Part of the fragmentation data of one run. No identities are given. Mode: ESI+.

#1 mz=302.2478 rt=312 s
mass=54.9350;height=7
mass=56.9420;height=5
mass=62.0280;height=7
mass=70.9230;height=5
mass=80.9580;height=9
mass=82.9790;height=4
mass=84.0390;height=4
mass=85.1140;height=8
mass=99.0841;height=66
mass=102.0991;height=100
mass=113.0661;height=5
mass=123.1360;height=42
mass=141.0341;height=5
mass=145.0201;height=9
mass=162.0230;height=12
mass=163.0590;height=4
mass=202.0830;height=21
mass=213.0231;height=7

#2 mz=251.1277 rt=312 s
mass=56.9440;height=13
mass=58.9751;height=100
mass=81.0120;height=3
mass=84.9881;height=3
mass=95.0610;height=6
mass=98.9620;height=23
mass=120.0980;height=9
mass=121.1261;height=3
mass=123.0911;height=4
mass=149.0130;height=22
mass=152.9940;height=6
mass=163.0440;height=6
mass=174.9850;height=3
mass=177.0120;height=3
mass=209.0310;height=4
mass=223.0841;height=5
mass=227.9820;height=4
mass=232.9490;height=8

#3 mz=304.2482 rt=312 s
mass=56.9961;height=2
mass=68.9420;height=35
mass=81.1120;height=3
mass=81.8811;height=3
mass=99.0421;height=8
mass=102.0850;height=4
mass=111.0711;height=100
mass=113.1470;height=25
mass=122.9860;height=3
mass=175.1600;height=3
mass=180.8471;height=5
mass=198.9901;height=3
mass=202.1801;height=3
mass=204.0830;height=3
mass=206.1981;height=4
mass=215.1301;height=11
mass=241.2091;height=3
mass=286.1131;height=5

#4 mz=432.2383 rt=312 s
mass=69.0340;height=10
mass=73.0720;height=6
mass=91.0780;height=5
mass=92.0851;height=6
mass=98.9290;height=21
mass=119.0441;height=100
mass=129.1550;height=5
mass=135.1030;height=34
mass=164.1980;height=8
mass=254.0100;height=7
mass=263.1510;height=4
mass=290.9621;height=6
mass=328.1530;height=5
mass=362.1031;height=27
mass=364.0390;height=5
mass=396.0060;height=8
mass=397.2371;height=4
mass=412.0381;height=7

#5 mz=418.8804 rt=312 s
mass=56.8960;height=65
mass=70.9710;height=100
mass=90.9151;height=27
mass=149.0381;height=100
mass=221.0101;height=26
mass=224.8821;height=9
mass=242.7900;height=9
mass=282.9090;height=56
mass=292.8791;height=12
mass=296.0930;height=8
mass=300.8651;height=21
mass=304.7700;height=6
mass=347.9301;height=7
mass=350.9221;height=18
mass=361.0690;height=7
mass=368.6600;height=9
mass=373.3071;height=7
mass=385.3781;height=12

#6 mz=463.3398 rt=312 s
mass=72.9660;height=10
mass=73.9870;height=3
mass=91.0900;height=11
mass=148.9741;height=6
mass=149.9961;height=4
mass=166.9981;height=10
mass=168.0620;height=5
mass=223.0770;height=3
mass=224.9920;height=3
mass=226.1030;height=3
mass=325.9240;height=3
mass=340.8480;height=3
mass=342.0020;height=15
mass=343.0410;height=2
mass=358.9540;height=33
mass=359.8970;height=100
mass=430.0351;height=37
mass=446.0500;height=5

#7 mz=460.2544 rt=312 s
mass=85.0160;height=27
mass=148.9610;height=65
mass=149.9691;height=39
mass=167.0280;height=57
mass=169.0240;height=35
mass=217.0580;height=53
mass=221.0751;height=77
mass=223.1720;height=38
mass=225.0300;height=81
mass=225.8671;height=32
mass=226.9810;height=56
mass=239.1060;height=78
mass=239.9990;height=38
mass=241.0220;height=100
mass=246.0091;height=29
mass=247.0591;height=40
mass=297.0480;height=42
mass=301.0560;height=92

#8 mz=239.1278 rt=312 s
mass=56.9640;height=27
mass=59.0310;height=9
mass=68.9270;height=10
mass=73.0021;height=50
mass=85.1191;height=9
mass=89.0010;height=48
mass=91.0570;height=97
mass=95.0000;height=26
mass=96.9440;height=11
mass=105.0840;height=48
mass=110.9580;height=9
mass=119.1211;height=12
mass=123.0880;height=23
mass=133.0260;height=24
mass=163.0231;height=18
mass=196.9510;height=15
mass=207.0551;height=10
mass=221.1030;height=100

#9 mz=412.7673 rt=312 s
mass=80.8811;height=55
mass=90.9690;height=28
mass=123.1000;height=100
mass=184.1841;height=26
mass=202.1840;height=92
mass=212.1160;height=25
mass=233.9420;height=28
mass=276.8270;height=28
mass=284.2090;height=49
mass=285.0500;height=29
mass=297.1410;height=22
mass=302.9180;height=29
mass=312.7730;height=91
mass=325.9530;height=36
mass=327.1620;height=32
mass=354.9970;height=44
mass=372.6650;height=27
mass=384.9360;height=42

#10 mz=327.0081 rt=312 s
mass=73.0530;height=10
mass=83.9820;height=5
mass=91.0730;height=13
mass=98.9220;height=29
mass=102.0530;height=5
mass=123.1440;height=11
mass=143.0751;height=6
mass=145.0500;height=5
mass=158.9511;height=5
mass=164.0411;height=6
mass=184.2251;height=6
mass=186.9230;height=6
mass=202.0211;height=13
mass=221.0451;height=75
mass=225.0700;height=27
mass=232.9791;height=6
mass=233.9940;height=7
mass=239.0760;height=100

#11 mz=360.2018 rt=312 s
mass=57.0610;height=11
mass=61.9970;height=8
mass=69.0750;height=10
mass=72.9580;height=18
mass=99.1141;height=98
mass=99.9841;height=30
mass=100.9790;height=23
mass=102.0900;height=79
mass=105.0161;height=22
mass=115.0790;height=21
mass=144.9930;height=8
mass=163.0190;height=100
mass=164.0820;height=8
mass=216.1191;height=47
mass=260.0321;height=27
mass=271.0520;height=17
mass=273.0320;height=7
mass=341.9531;height=8

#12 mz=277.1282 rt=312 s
mass=57.0310;height=23
mass=69.0071;height=6
mass=80.9920;height=8
mass=99.0000;height=7
mass=105.0110;height=10
mass=123.1130;height=9
mass=133.0630;height=10
mass=140.9801;height=6
mass=156.9911;height=34
mass=159.0730;height=25
mass=160.9420;height=6
mass=164.9911;height=9
mass=171.2221;height=8
mass=179.1020;height=7
mass=183.1180;height=7
mass=220.9470;height=7
mass=231.2500;height=7
mass=235.1591;height=100

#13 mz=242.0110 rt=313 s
mass=58.0100;height=13
mass=80.9400;height=11
mass=83.0730;height=5
mass=86.0281;height=52
mass=88.0300;height=6
mass=123.0170;height=14
mass=126.1010;height=54
mass=141.9651;height=4
mass=157.9760;height=100
mass=159.9860;height=45
mass=164.0650;height=27
mass=176.0090;height=49
mass=202.1171;height=6
mass=211.8981;height=5
mass=213.9680;height=24
mass=215.9630;height=86
mass=233.9501;height=6
mass=234.2880;height=5

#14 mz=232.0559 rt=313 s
mass=56.9270;height=6
mass=86.0220;height=10
mass=90.9000;height=8
mass=99.1060;height=5
mass=101.0510;height=7
mass=105.0080;height=9
mass=148.0040;height=9
mass=149.9360;height=18
mass=173.9840;height=10
mass=176.1680;height=10
mass=190.9870;height=8
mass=194.0300;height=18
mass=202.0430;height=8
mass=204.0480;height=100
mass=205.9760;height=25
mass=208.9820;height=26
mass=222.0390;height=14
mass=230.0890;height=10

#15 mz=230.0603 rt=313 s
mass=55.0020;height=19
mass=56.9400;height=14
mass=86.0340;height=16
mass=89.0280;height=57
mass=95.9321;height=18
mass=97.0340;height=15
mass=100.0360;height=62
mass=101.0090;height=47
mass=114.1071;height=15
mass=145.9541;height=14
mass=147.9860;height=42
mass=173.9520;height=27
mass=183.9790;height=40
mass=186.0600;height=74
mass=201.9850;height=100
mass=204.1100;height=28
mass=212.0011;height=56
mass=220.0871;height=17

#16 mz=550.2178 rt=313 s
mass=149.0120;height=34
mass=221.0940;height=54
mass=222.0051;height=62
mass=223.0500;height=79
mass=224.1190;height=33
mass=224.8330;height=39
mass=225.1941;height=43
mass=225.9640;height=40
mass=227.0360;height=33
mass=239.0521;height=90
mass=240.0750;height=100
mass=240.9571;height=74
mass=242.1340;height=43
mass=297.2740;height=36
mass=300.0490;height=45
mass=301.9480;height=50
mass=356.1140;height=32
mass=372.0161;height=72

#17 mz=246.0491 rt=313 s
mass=54.9600;height=27
mass=56.9841;height=22
mass=69.0930;height=72
mass=72.9470;height=27
mass=83.0580;height=27
mass=84.0140;height=34
mass=99.0450;height=39
mass=101.0081;height=42
mass=102.0471;height=73
mass=115.0930;height=97
mass=145.0831;height=23
mass=161.9010;height=36
mass=163.9590;height=100
mass=189.0631;height=31
mass=204.0200;height=95
mass=204.9321;height=88
mass=222.1261;height=43
mass=222.9970;height=39

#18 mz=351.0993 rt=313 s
mass=58.9870;height=2
mass=80.8870;height=5
mass=87.1160;height=2
mass=91.0621;height=2
mass=99.1110;height=100
mass=101.0270;height=6
mass=115.0280;height=2
mass=124.1310;height=2
mass=142.0610;height=4
mass=170.9940;height=2
mass=216.1370;height=2
mass=221.0830;height=4
mass=228.0310;height=4
mass=229.0950;height=7
mass=282.1550;height=2
mass=298.1870;height=3
mass=306.2851;height=3
mass=325.9380;height=3

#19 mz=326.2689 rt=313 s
mass=56.9720;height=35
mass=58.9610;height=100
mass=69.0411;height=9
mass=83.0220;height=11
mass=84.9480;height=12
mass=88.0660;height=13
mass=89.0290;height=21
mass=94.9721;height=9
mass=98.9370;height=7
mass=109.0361;height=8
mass=117.0870;height=18
mass=121.0531;height=29
mass=153.1081;height=8
mass=163.9140;height=9
mass=164.9340;height=10
mass=174.9580;height=8
mass=182.9880;height=19
mass=203.0251;height=6

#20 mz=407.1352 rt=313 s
mass=102.1330;height=100
mass=123.1140;height=30
mass=202.0730;height=31
mass=226.1470;height=24
mass=228.0170;height=15
mass=256.2391;height=37
mass=270.8430;height=52
mass=271.2370;height=22
mass=284.9221;height=21
mass=292.7431;height=30
mass=305.0031;height=15
mass=327.1190;height=16
mass=334.6740;height=45
mass=335.3070;height=18
mass=338.9951;height=28
mass=356.9451;height=54
mass=357.2980;height=22
mass=361.0800;height=19

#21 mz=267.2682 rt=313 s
mass=54.9690;height=8
mass=56.9541;height=27
mass=68.9401;height=16
mass=81.0140;height=9
mass=85.0290;height=100
mass=95.1240;height=28
mass=98.9240;height=28
mass=102.9430;height=14
mass=109.0220;height=28
mass=123.0381;height=14
mass=136.9671;height=14
mass=149.0600;height=13
mass=193.1080;height=8
mass=207.0271;height=20
mass=221.1840;height=9
mass=226.0580;height=42
mass=243.9810;height=85
mass=248.9390;height=28

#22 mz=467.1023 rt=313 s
mass=82.9790;height=7
mass=90.9840;height=7
mass=101.9620;height=6
mass=166.1291;height=7
mass=184.0831;height=9
mass=235.2680;height=7
mass=272.9690;height=8
mass=326.3110;height=10
mass=329.0450;height=8
mass=330.8270;height=14
mass=361.9011;height=6
mass=370.8610;height=6
mass=385.1010;height=6
mass=399.0941;height=7
mass=407.2071;height=8
mass=412.4690;height=6
mass=434.1230;height=12
mass=467.1060;height=100

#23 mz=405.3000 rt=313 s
mass=71.0520;height=72
mass=98.9710;height=42
mass=122.9740;height=23
mass=148.8810;height=93
mass=150.0241;height=22
mass=167.0160;height=22
mass=222.9981;height=60
mass=224.0101;height=41
mass=225.0360;height=48
mass=226.2050;height=27
mass=227.1120;height=76
mass=228.0570;height=48
mass=240.2040;height=26
mass=242.2121;height=63
mass=265.2800;height=31
mass=296.2041;height=27
mass=298.1200;height=100
mass=300.2850;height=39

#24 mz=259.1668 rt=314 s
mass=54.9351;height=15
mass=86.0550;height=18
mass=101.0170;height=32
mass=111.0540;height=23
mass=129.0191;height=44
mass=129.9520;height=15
mass=139.0551;height=15
mass=141.9180;height=18
mass=156.9901;height=15
mass=158.9050;height=84
mass=166.9160;height=31
mass=168.9301;height=14
mass=175.1700;height=15
mass=184.8660;height=19
mass=189.1500;height=19
mass=213.0510;height=49
mass=214.9951;height=100
mass=231.1351;height=17

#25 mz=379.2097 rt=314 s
mass=56.9900;height=22
mass=123.0501;height=47
mass=143.1340;height=84
mass=159.1230;height=20
mass=202.1570;height=69
mass=202.8040;height=22
mass=215.9420;height=80
mass=217.0270;height=18
mass=232.0590;height=61
mass=249.0370;height=65
mass=249.9040;height=36
mass=250.2251;height=100
mass=260.1370;height=29
mass=272.0180;height=41
mass=310.8500;height=22
mass=332.7190;height=24
mass=361.3921;height=20
mass=362.0680;height=22

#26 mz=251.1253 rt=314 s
mass=54.9390;height=30
mass=57.9910;height=39
mass=58.9610;height=25
mass=81.0160;height=75
mass=84.0210;height=46
mass=98.9820;height=83
mass=101.0871;height=43
mass=102.0940;height=28
mass=114.8740;height=26
mass=123.0790;height=26
mass=145.0591;height=54
mass=162.0051;height=28
mass=194.1340;height=37
mass=202.1570;height=70
mass=203.9740;height=65
mass=222.0370;height=31
mass=226.8081;height=37
mass=232.1280;height=100

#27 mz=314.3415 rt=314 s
mass=54.9180;height=74
mass=56.9591;height=6
mass=79.0120;height=5
mass=91.0390;height=100
mass=92.0571;height=53
mass=97.0400;height=2
mass=99.0950;height=10
mass=100.0980;height=2
mass=111.0021;height=2
mass=123.1630;height=4
mass=141.8780;height=2
mass=148.9870;height=39
mass=149.9820;height=24
mass=152.9440;height=2
mass=221.9220;height=2
mass=225.0811;height=82
mass=226.0950;height=5
mass=241.9531;height=2

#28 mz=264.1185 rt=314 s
mass=56.9550;height=3
mass=58.0650;height=3
mass=100.0420;height=3
mass=102.0880;height=6
mass=123.1380;height=3
mass=144.0941;height=7
mass=165.9830;height=3
mass=202.1581;height=5
mass=204.0370;height=61
mass=205.8950;height=9
mass=219.8930;height=4
mass=220.2021;height=5
mass=221.2280;height=7
mass=222.0560;height=100
mass=223.0260;height=3
mass=236.1250;height=4
mass=246.0780;height=3
mass=247.0451;height=7

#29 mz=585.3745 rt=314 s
mass=80.8971;height=9
mass=102.0441;height=88
mass=123.1110;height=15
mass=184.1680;height=74
mass=202.0160;height=100
mass=240.0771;height=9
mass=284.0790;height=41
mass=302.2460;height=19
mass=384.8490;height=13
mass=385.2660;height=71
mass=402.1590;height=17
mass=417.8470;height=13
mass=445.1350;height=13
mass=449.2951;height=22
mass=467.2860;height=22
mass=482.9810;height=8
mass=485.2021;height=53
mass=524.4770;height=8

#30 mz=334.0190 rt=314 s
mass=71.1031;height=2
mass=85.0850;height=8
mass=128.9780;height=2
mass=149.9691;height=3
mass=156.9690;height=3
mass=163.9830;height=13
mass=175.8540;height=2
mass=193.1131;height=13
mass=198.0091;height=2
mass=210.9321;height=100
mass=216.0430;height=3
mass=228.9210;height=13
mass=231.1830;height=3
mass=244.2801;height=3
mass=273.1400;height=2
mass=277.8900;height=2
mass=305.9270;height=2
mass=316.2521;height=3

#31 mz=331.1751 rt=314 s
mass=54.9211;height=5
mass=57.0260;height=4
mass=81.0060;height=6
mass=86.0630;height=4
mass=90.9690;height=13
mass=92.0790;height=9
mass=98.9650;height=100
mass=100.9080;height=5
mass=107.9910;height=16
mass=117.1100;height=7
mass=148.8901;height=5
mass=158.9861;height=5
mass=174.8720;height=5
mass=176.9900;height=5
mass=214.9040;height=8
mass=270.8251;height=4
mass=285.1150;height=6
mass=302.9330;height=5

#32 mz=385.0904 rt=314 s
mass=73.0270;height=13
mass=91.1190;height=12
mass=99.0200;height=12
mass=102.0861;height=100
mass=123.1200;height=28
mass=149.0480;height=16
mass=167.0661;height=14
mass=184.1891;height=30
mass=193.0660;height=12
mass=202.0670;height=24
mass=221.0791;height=29
mass=225.0460;height=88
mass=227.0520;height=12
mass=239.0681;height=37
mass=284.1120;height=19
mass=299.0500;height=16
mass=334.6560;height=40
mass=335.2520;height=26

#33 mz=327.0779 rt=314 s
mass=68.9480;height=4
mass=73.0301;height=5
mass=84.0000;height=5
mass=91.0380;height=6
mass=98.9481;height=24
mass=123.0860;height=11
mass=143.0920;height=9
mass=144.9980;height=4
mass=152.9501;height=5
mass=163.8321;height=4
mass=164.9561;height=4
mass=201.9570;height=13
mass=216.0581;height=10
mass=221.0820;height=52
mass=224.9790;height=27
mass=234.1150;height=9
mass=239.0231;height=100
mass=242.8860;height=5

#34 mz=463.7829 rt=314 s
mass=72.9500;height=18
mass=90.9621;height=9
mass=102.0301;height=24
mass=123.1120;height=32
mass=148.9880;height=15
mass=184.0790;height=9
mass=215.8650;height=15
mass=216.1810;height=12
mass=234.0970;height=10
mass=260.0930;height=15
mass=334.7200;height=47
mass=342.9460;height=26
mass=356.7671;height=39
mass=359.0660;height=15
mass=359.9521;height=24
mass=360.8401;height=100
mass=413.7191;height=10
mass=431.0990;height=65

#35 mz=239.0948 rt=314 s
mass=56.9120;height=19
mass=58.0400;height=22
mass=70.9480;height=17
mass=72.9701;height=40
mass=88.9920;height=26
mass=90.9441;height=55
mass=97.1340;height=19
mass=117.0470;height=86
mass=125.0171;height=32
mass=135.0120;height=17
mass=157.9890;height=48
mass=173.9490;height=40
mass=183.8210;height=20
mass=188.9651;height=28
mass=211.8110;height=21
mass=212.2090;height=21
mass=217.1201;height=19
mass=222.0680;height=100

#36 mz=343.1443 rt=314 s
mass=56.9470;height=10
mass=74.0911;height=17
mass=85.0111;height=21
mass=88.9660;height=10
mass=91.0520;height=25
mass=102.0580;height=19
mass=123.1010;height=19
mass=133.0531;height=13
mass=163.0540;height=14
mass=163.9400;height=39
mass=201.9230;height=11
mass=202.2390;height=10
mass=202.9870;height=100
mass=219.9971;height=37
mass=220.9291;height=63
mass=246.1600;height=18
mass=326.8440;height=13
mass=327.2140;height=60

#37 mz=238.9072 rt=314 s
mass=44.9120;height=39
mass=56.9300;height=18
mass=58.9380;height=9
mass=69.0321;height=7
mass=72.9581;height=37
mass=81.0280;height=8
mass=89.0270;height=29
mass=91.0030;height=83
mass=105.0610;height=37
mass=123.0621;height=10
mass=133.0140;height=10
mass=135.0281;height=5
mass=148.9220;height=9
mass=163.1350;height=12
mass=183.0580;height=6
mass=196.9730;height=8
mass=210.9660;height=8
mass=221.0910;height=100

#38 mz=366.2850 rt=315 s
mass=58.9500;height=94
mass=88.0210;height=36
mass=98.9610;height=28
mass=101.0510;height=100
mass=109.0170;height=25
mass=124.0250;height=30
mass=142.1740;height=24
mass=193.1320;height=32
mass=202.1231;height=33
mass=246.1471;height=44
mass=288.0991;height=19
mass=294.7471;height=23
mass=305.0660;height=24
mass=311.8740;height=23
mass=319.8460;height=24
mass=322.2590;height=32
mass=337.9571;height=21
mass=349.3390;height=19

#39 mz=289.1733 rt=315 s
mass=55.0360;height=3
mass=57.0390;height=2
mass=71.0000;height=2
mass=80.9910;height=3
mass=90.9501;height=100
mass=94.9820;height=2
mass=98.9981;height=13
mass=124.9771;height=2
mass=143.0240;height=2
mass=145.0000;height=4
mass=148.1091;height=11
mass=166.0260;height=4
mass=190.9660;height=3
mass=201.0400;height=2
mass=221.0970;height=8
mass=223.1760;height=2
mass=229.1971;height=2
mass=289.1700;height=10

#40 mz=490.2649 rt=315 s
mass=91.0260;height=23
mass=99.0710;height=46
mass=100.0450;height=13
mass=102.0411;height=83
mass=166.0940;height=12
mass=221.1410;height=20
mass=244.0701;height=13
mass=246.0400;height=100
mass=313.1610;height=19
mass=347.1910;height=12
mass=347.9820;height=11
mass=349.0750;height=34
mass=371.2020;height=14
mass=389.0160;height=11
mass=390.1591;height=24
mass=402.0491;height=20
mass=419.9610;height=34
mass=481.1511;height=12

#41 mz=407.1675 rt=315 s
mass=80.9490;height=7
mass=90.9151;height=6
mass=102.0810;height=29
mass=143.1250;height=6
mass=184.1710;height=12
mass=201.9220;height=9
mass=215.1270;height=7
mass=220.8571;height=6
mass=226.1441;height=7
mass=227.8760;height=6
mass=270.8150;height=11
mass=284.2191;height=6
mass=315.3611;height=6
mass=335.2701;height=7
mass=339.0081;height=8
mass=357.3170;height=8
mass=361.0060;height=6
mass=407.1681;height=100

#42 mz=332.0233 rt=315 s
mass=98.8980;height=26
mass=108.9991;height=8
mass=113.0970;height=8
mass=120.9260;height=5
mass=149.0181;height=82
mass=162.9370;height=6
mass=164.1711;height=10
mass=171.1470;height=6
mass=190.9250;height=29
mass=195.9300;height=6
mass=203.8670;height=5
mass=208.8790;height=100
mass=222.9960;height=23
mass=226.9151;height=5
mass=229.1071;height=12
mass=230.1581;height=6
mass=274.1340;height=6
mass=303.9920;height=6

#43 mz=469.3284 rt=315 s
mass=102.1291;height=91
mass=111.0820;height=8
mass=128.0231;height=13
mass=168.1071;height=100
mass=184.0320;height=49
mass=234.0020;height=24
mass=271.9610;height=7
mass=286.2140;height=16
mass=302.2420;height=25
mass=329.0731;height=11
mass=333.1380;height=8
mass=339.0691;height=11
mass=346.0600;height=8
mass=357.3910;height=7
mass=369.0381;height=22
mass=441.0390;height=14
mass=441.3921;height=10
mass=450.2180;height=7

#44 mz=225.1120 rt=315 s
mass=54.9520;height=100
mass=56.9711;height=3
mass=68.9191;height=5
mass=79.0090;height=12
mass=81.1011;height=35
mass=90.9320;height=2
mass=95.1250;height=5
mass=99.0650;height=4
mass=104.9881;height=49
mass=109.0970;height=3
mass=121.0200;height=2
mass=122.9491;height=3
mass=147.0040;height=6
mass=151.0440;height=2
mass=169.0401;height=3
mass=196.9600;height=15
mass=208.8841;height=2
mass=215.1491;height=2

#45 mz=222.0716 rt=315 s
mass=72.9560;height=13
mass=73.9710;height=7
mass=87.0151;height=2
mass=91.0631;height=13
mass=92.0590;height=7
mass=100.0210;height=4
mass=142.0420;height=1
mass=148.0490;height=1
mass=160.0840;height=1
mass=165.9500;height=6
mass=173.9850;height=3
mass=198.9701;height=1
mass=202.0580;height=3
mass=204.0300;height=100
mass=205.1371;height=1

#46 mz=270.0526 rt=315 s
mass=56.9580;height=24
mass=69.0271;height=8
mass=81.0111;height=7
mass=83.0780;height=7
mass=84.9520;height=6
mass=88.0570;height=9
mass=99.0090;height=100
mass=100.0311;height=56
mass=103.1270;height=7
mass=109.0351;height=5
mass=111.0741;height=10
mass=158.0470;height=22
mass=163.0851;height=6
mass=163.9921;height=37
mass=196.1121;height=10
mass=197.1880;height=7
mass=199.1030;height=9
mass=251.9490;height=7

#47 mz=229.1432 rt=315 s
mass=54.9691;height=15
mass=56.9990;height=6
mass=69.0091;height=21
mass=72.9100;height=5
mass=82.9911;height=9
mass=87.9370;height=8
mass=95.0580;height=8
mass=100.0080;height=100
mass=105.0330;height=6
mass=109.0840;height=5
mass=111.0201;height=4
mass=114.0190;height=13
mass=115.0630;height=10
mass=122.9870;height=5
mass=142.0450;height=3
mass=150.8640;height=7
mass=173.0450;height=5
mass=201.0510;height=6

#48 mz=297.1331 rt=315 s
mass=54.8911;height=32
mass=56.9800;height=24
mass=69.0440;height=16
mass=70.9060;height=13
mass=72.9961;height=30
mass=80.9590;height=13
mass=83.0201;height=12
mass=84.9680;height=11
mass=90.9640;height=35
mass=96.9280;height=8
mass=160.9790;height=6
mass=224.9890;height=33
mass=225.9740;height=14
mass=227.0100;height=100
mass=228.9910;height=19
mass=281.0921;height=16
mass=282.8070;height=8
mass=283.1471;height=9

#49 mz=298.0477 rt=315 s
mass=54.9840;height=33
mass=56.9400;height=34
mass=72.9500;height=19
mass=73.8870;height=23
mass=81.0631;height=28
mass=82.8891;height=19
mass=92.0501;height=19
mass=99.0790;height=45
mass=164.0280;height=64
mass=174.8870;height=21
mass=216.2590;height=18
mass=226.0970;height=21
mass=226.9630;height=47
mass=228.0040;height=100
mass=229.0611;height=20
mass=280.0300;height=23
mass=281.9390;height=19
mass=283.9731;height=29

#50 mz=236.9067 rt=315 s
mass=56.9770;height=58
mass=58.9461;height=96
mass=80.9920;height=30
mass=90.9720;height=100
mass=92.9860;height=51
mass=95.1030;height=35
mass=96.9700;height=40
mass=104.9851;height=62
mass=106.9591;height=49
mass=121.1471;height=47
mass=135.1150;height=39
mass=145.0711;height=41
mass=149.0031;height=48
mass=161.0140;height=32
mass=177.0750;height=33
mass=209.0030;height=31
mass=219.2151;height=59
mass=220.0720;height=54

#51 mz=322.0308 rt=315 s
mass=81.0690;height=37
mass=84.9440;height=30
mass=89.0900;height=24
mass=90.9181;height=58
mass=98.9110;height=38
mass=101.9890;height=100
mass=122.9790;height=72
mass=143.0150;height=59
mass=159.0030;height=20
mass=164.0630;height=79
mass=184.1460;height=20
mass=193.2290;height=38
mass=201.9280;height=47
mass=216.1020;height=58
mass=225.8830;height=29
mass=226.9840;height=25
mass=258.9700;height=21
mass=259.9050;height=34

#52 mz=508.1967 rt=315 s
mass=143.0941;height=51
mass=182.1980;height=22
mass=183.9830;height=22
mass=226.0810;height=51
mass=227.0631;height=57
mass=243.9271;height=100
mass=251.1920;height=20
mass=263.8190;height=23
mass=305.2130;height=24
mass=327.1810;height=32
mass=361.3320;height=19
mass=367.0800;height=30
mass=422.3591;height=20
mass=434.5180;height=30
mass=440.4821;height=24
mass=450.0710;height=25
mass=458.1460;height=25
mass=490.2560;height=24

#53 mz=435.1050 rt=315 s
mass=56.9150;height=8
mass=81.0620;height=20
mass=90.9780;height=8
mass=99.0330;height=100
mass=102.0451;height=63
mass=145.0400;height=12
mass=164.0370;height=23
mass=184.0350;height=13
mass=202.1371;height=96
mass=203.1550;height=14
mass=206.2021;height=9
mass=208.8240;height=10
mass=210.9940;height=18
mass=284.0251;height=24
mass=284.7530;height=23
mass=285.2590;height=20
mass=334.8530;height=61
mass=385.1780;height=11

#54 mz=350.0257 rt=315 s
mass=57.0520;height=22
mass=80.9301;height=21
mass=91.0131;height=22
mass=99.0950;height=46
mass=123.0371;height=74
mass=143.0140;height=87
mass=144.9851;height=25
mass=147.1011;height=54
mass=159.0301;height=24
mass=164.1051;height=55
mass=202.0690;height=94
mass=216.1271;height=100
mass=242.1470;height=86
mass=243.1740;height=55
mass=250.0401;height=28
mass=283.9781;height=26
mass=299.9310;height=22
mass=322.0571;height=26

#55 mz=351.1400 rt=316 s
mass=56.9540;height=18
mass=58.9921;height=19
mass=83.0080;height=16
mass=90.9430;height=39
mass=100.9830;height=100
mass=123.1201;height=28
mass=165.0030;height=12
mass=171.9890;height=12
mass=202.1160;height=12
mass=228.2090;height=66
mass=232.8381;height=14
mass=244.2741;height=17
mass=250.8151;height=16
mass=282.7421;height=12
mass=305.2231;height=13
mass=323.1181;height=16
mass=324.0131;height=11
mass=332.9400;height=21

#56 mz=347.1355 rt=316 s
mass=54.9480;height=29
mass=81.1130;height=36
mass=90.9910;height=26
mass=99.1190;height=77
mass=101.9200;height=31
mass=113.0980;height=100
mass=123.0660;height=52
mass=125.9410;height=20
mass=141.9680;height=49
mass=163.8901;height=18
mass=168.9241;height=38
mass=184.0860;height=86
mass=189.0310;height=31
mass=216.9900;height=31
mass=218.8821;height=20
mass=259.0910;height=27
mass=302.2060;height=34
mass=331.0930;height=24

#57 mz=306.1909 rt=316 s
mass=57.0070;height=12
mass=73.0251;height=18
mass=84.1090;height=13
mass=99.0461;height=100
mass=113.0720;height=14
mass=123.0110;height=13
mass=145.0230;height=13
mass=162.8290;height=8
mass=163.9890;height=25
mass=165.0790;height=45
mass=165.8700;height=10
mass=182.8911;height=49
mass=228.1520;height=10
mass=228.9560;height=9
mass=245.1440;height=8
mass=255.7410;height=9
mass=270.0500;height=11
mass=288.0270;height=10

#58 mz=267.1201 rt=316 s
mass=55.0100;height=13
mass=56.9421;height=42
mass=69.0190;height=18
mass=81.0870;height=17
mass=82.9401;height=12
mass=84.9170;height=97
mass=94.9880;height=21
mass=96.9871;height=13
mass=98.9110;height=38
mass=109.1171;height=22
mass=137.0820;height=13
mass=209.0681;height=12
mass=211.1240;height=12
mass=225.0220;height=21
mass=226.0060;height=47
mass=244.1620;height=100
mass=248.8790;height=17
mass=249.2761;height=36

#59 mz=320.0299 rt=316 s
mass=54.9170;height=29
mass=81.0340;height=46
mass=96.9810;height=29
mass=98.9300;height=72
mass=102.0740;height=84
mass=122.9761;height=73
mass=124.0720;height=26
mass=143.1290;height=95
mass=189.2131;height=29
mass=192.9900;height=37
mass=196.9560;height=44
mass=202.0680;height=69
mass=209.0550;height=25
mass=229.9161;height=100
mass=247.8421;height=39
mass=259.8921;height=26
mass=291.8391;height=28
mass=292.2261;height=37

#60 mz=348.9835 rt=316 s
mass=56.9690;height=19
mass=58.8910;height=6
mass=83.0251;height=11
mass=90.9920;height=10
mass=98.9911;height=11
mass=145.0030;height=14
mass=147.0510;height=100
mass=149.0101;height=11
mass=193.0080;height=9
mass=213.0440;height=9
mass=221.0740;height=9
mass=229.0190;height=47
mass=235.8491;height=7
mass=265.0930;height=11
mass=284.9810;height=7
mass=293.8990;height=7
mass=321.0070;height=10
mass=331.2870;height=7

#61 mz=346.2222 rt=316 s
mass=56.9630;height=22
mass=90.9260;height=13
mass=100.1010;height=19
mass=101.9960;height=64
mass=103.0580;height=15
mass=122.9850;height=13
mass=142.0141;height=16
mass=143.0160;height=15
mass=184.0900;height=15
mass=185.1751;height=17
mass=205.0901;height=18
mass=205.9510;height=26
mass=223.8080;height=99
mass=224.1280;height=100
mass=246.1740;height=29
mass=247.0951;height=39
mass=291.1511;height=18
mass=328.9061;height=13

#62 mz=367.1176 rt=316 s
mass=56.9180;height=4
mass=58.9971;height=5
mass=71.0350;height=2
mass=84.9560;height=18
mass=90.9690;height=4
mass=97.0281;height=2
mass=123.0681;height=2
mass=202.0230;height=2
mass=203.1420;height=2
mass=226.0800;height=57
mass=230.8590;height=6
mass=243.9921;height=100
mass=247.1011;height=2
mass=262.0020;height=5
mass=289.0970;height=2
mass=298.9280;height=5
mass=308.9970;height=2
mass=338.2970;height=2

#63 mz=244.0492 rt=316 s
mass=54.9641;height=89
mass=56.9880;height=16
mass=57.9971;height=9
mass=72.9191;height=29
mass=81.0730;height=14
mass=82.9891;height=100
mass=84.9180;height=86
mass=87.0850;height=8
mass=102.1360;height=54
mass=103.0690;height=29
mass=104.0681;height=14
mass=144.1081;height=28
mass=159.8900;height=23
mass=163.9960;height=52
mass=187.9640;height=8
mass=202.0600;height=14
mass=215.9011;height=13
mass=226.0860;height=32

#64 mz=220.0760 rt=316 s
mass=76.9031;height=5
mass=78.0160;height=3
mass=92.0601;height=2
mass=95.0641;height=24
mass=95.9900;height=19
mass=106.0021;height=3
mass=140.9010;height=4
mass=141.9980;height=10
mass=157.9041;height=2
mass=159.9820;height=4
mass=162.1420;height=3
mass=163.9851;height=4
mass=174.0061;height=3
mass=175.7870;height=4
mass=201.9600;height=100
mass=203.1730;height=3
mass=204.2231;height=3
mass=205.1041;height=5

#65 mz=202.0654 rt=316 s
mass=54.9870;height=4
mass=56.9901;height=7
mass=57.9630;height=5
mass=62.0141;height=41
mass=73.0101;height=3
mass=81.1020;height=5
mass=84.0431;height=22
mass=84.9110;height=7
mass=99.0010;height=16
mass=99.9840;height=3
mass=101.0591;height=8
mass=102.0971;height=100
mass=114.1190;height=4
mass=115.0571;height=5
mass=123.0940;height=10
mass=144.9841;height=40
mass=146.1080;height=6
mass=171.8690;height=2

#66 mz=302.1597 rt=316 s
mass=54.8910;height=6
mass=58.0021;height=9
mass=61.9120;height=7
mass=81.0991;height=7
mass=83.9541;height=4
mass=92.9430;height=4
mass=99.0400;height=53
mass=101.1260;height=4
mass=102.0400;height=100
mass=105.0540;height=5
mass=107.0510;height=5
mass=123.0130;height=42
mass=128.1550;height=5
mass=161.9880;height=9
mass=162.9670;height=9
mass=202.1290;height=29
mass=212.9971;height=6
mass=230.0900;height=5

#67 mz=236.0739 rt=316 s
mass=56.9120;height=34
mass=57.9341;height=18
mass=84.8950;height=8
mass=86.1030;height=5
mass=95.0350;height=19
mass=102.1400;height=12
mass=105.1220;height=6
mass=106.9711;height=5
mass=122.9581;height=5
mass=141.0580;height=17
mass=179.1230;height=8
mass=180.0591;height=22
mass=193.9930;height=3
mass=204.0840;height=5
mass=208.1770;height=3
mass=212.9640;height=3
mass=218.9760;height=32
mass=236.0721;height=100

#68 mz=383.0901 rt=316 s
mass=80.9850;height=8
mass=94.9391;height=6
mass=126.1460;height=17
mass=172.9901;height=6
mass=182.0781;height=9
mass=215.9540;height=41
mass=241.9760;height=100
mass=246.9420;height=9
mass=259.8530;height=28
mass=263.1081;height=6
mass=268.9531;height=17
mass=273.1430;height=10
mass=315.1631;height=17
mass=324.1970;height=7
mass=326.8911;height=13
mass=337.0460;height=12
mass=355.3220;height=9
mass=365.3040;height=12

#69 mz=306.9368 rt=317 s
mass=56.9741;height=9
mass=58.9920;height=10
mass=70.8901;height=11
mass=80.9641;height=13
mass=85.0121;height=7
mass=91.0230;height=70
mass=95.1321;height=13
mass=98.9480;height=7
mass=108.9710;height=9
mass=121.0181;height=15
mass=135.0581;height=12
mass=142.9960;height=13
mass=163.0471;height=15
mass=170.8790;height=100
mass=187.0320;height=7
mass=213.0810;height=7
mass=227.0160;height=8
mass=278.9650;height=10

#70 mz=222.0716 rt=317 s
mass=56.9800;height=4
mass=72.9850;height=20
mass=73.8830;height=2
mass=74.9520;height=7
mass=91.0141;height=15
mass=95.0960;height=4
mass=100.0141;height=3
mass=107.0280;height=3
mass=121.0550;height=4
mass=123.1081;height=2
mass=135.1040;height=3
mass=149.0011;height=100
mass=176.9810;height=7
mass=178.9880;height=5
mass=194.9201;height=2
mass=205.0511;height=17
mass=208.8990;height=4
mass=209.2360;height=3

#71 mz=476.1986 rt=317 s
mass=149.9920;height=36
mass=167.0950;height=52
mass=169.0270;height=46
mass=221.1250;height=44
mass=222.0830;height=57
mass=223.0680;height=50
mass=225.9171;height=65
mass=227.0151;height=42
mass=228.1270;height=54
mass=240.0750;height=45
mass=241.0300;height=61
mass=242.2241;height=62
mass=296.1501;height=40
mass=298.1140;height=68
mass=300.0190;height=61
mass=301.1020;height=43
mass=302.0280;height=63
mass=372.0630;height=100

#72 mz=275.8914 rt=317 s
mass=56.9440;height=12
mass=84.9310;height=12
mass=90.8951;height=18
mass=95.0161;height=17
mass=99.0641;height=98
mass=125.0091;height=12
mass=159.0351;height=14
mass=165.9750;height=14
mass=184.9711;height=18
mass=191.0011;height=15
mass=201.9211;height=31
mass=203.9740;height=81
mass=216.2450;height=13
mass=218.0320;height=18
mass=222.0860;height=100
mass=225.8071;height=19
mass=246.0650;height=11
mass=257.9661;height=20

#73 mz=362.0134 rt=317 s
mass=80.9140;height=6
mass=90.9390;height=100
mass=97.1280;height=4
mass=102.0750;height=24
mass=105.0490;height=6
mass=164.0900;height=21
mass=175.0870;height=4
mass=193.1201;height=6
mass=220.8341;height=23
mass=225.8841;height=29
mass=232.0860;height=8
mass=232.9640;height=5
mass=237.8561;height=5
mass=238.9780;height=4
mass=241.1761;height=8
mass=275.9670;height=5
mass=288.1901;height=4
mass=302.3631;height=7

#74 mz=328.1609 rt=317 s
mass=56.9990;height=10
mass=83.9430;height=6
mass=91.0400;height=7
mass=97.0050;height=4
mass=98.9650;height=21
mass=123.0930;height=13
mass=143.0430;height=11
mass=145.1670;height=10
mass=159.0661;height=6
mass=202.0170;height=22
mass=216.2290;height=6
mass=221.0450;height=82
mass=225.0340;height=36
mass=227.0971;height=4
mass=228.2840;height=6
mass=238.2170;height=9
mass=239.0771;height=100
mass=258.1950;height=7

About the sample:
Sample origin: Homo sapiens
Acquired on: Orbitrap Eclipse
Study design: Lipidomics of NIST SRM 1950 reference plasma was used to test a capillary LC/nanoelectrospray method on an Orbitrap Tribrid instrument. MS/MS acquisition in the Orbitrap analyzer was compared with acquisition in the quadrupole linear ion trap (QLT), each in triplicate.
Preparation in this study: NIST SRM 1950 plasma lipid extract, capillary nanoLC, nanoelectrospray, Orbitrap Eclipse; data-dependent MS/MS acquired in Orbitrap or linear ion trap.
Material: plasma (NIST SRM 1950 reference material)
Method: MS/MS in quadrupole linear ion trap
Project: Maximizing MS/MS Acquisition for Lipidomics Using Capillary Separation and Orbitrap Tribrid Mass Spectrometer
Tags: lipidomics, nanoLC, tribrid instrument
Accession: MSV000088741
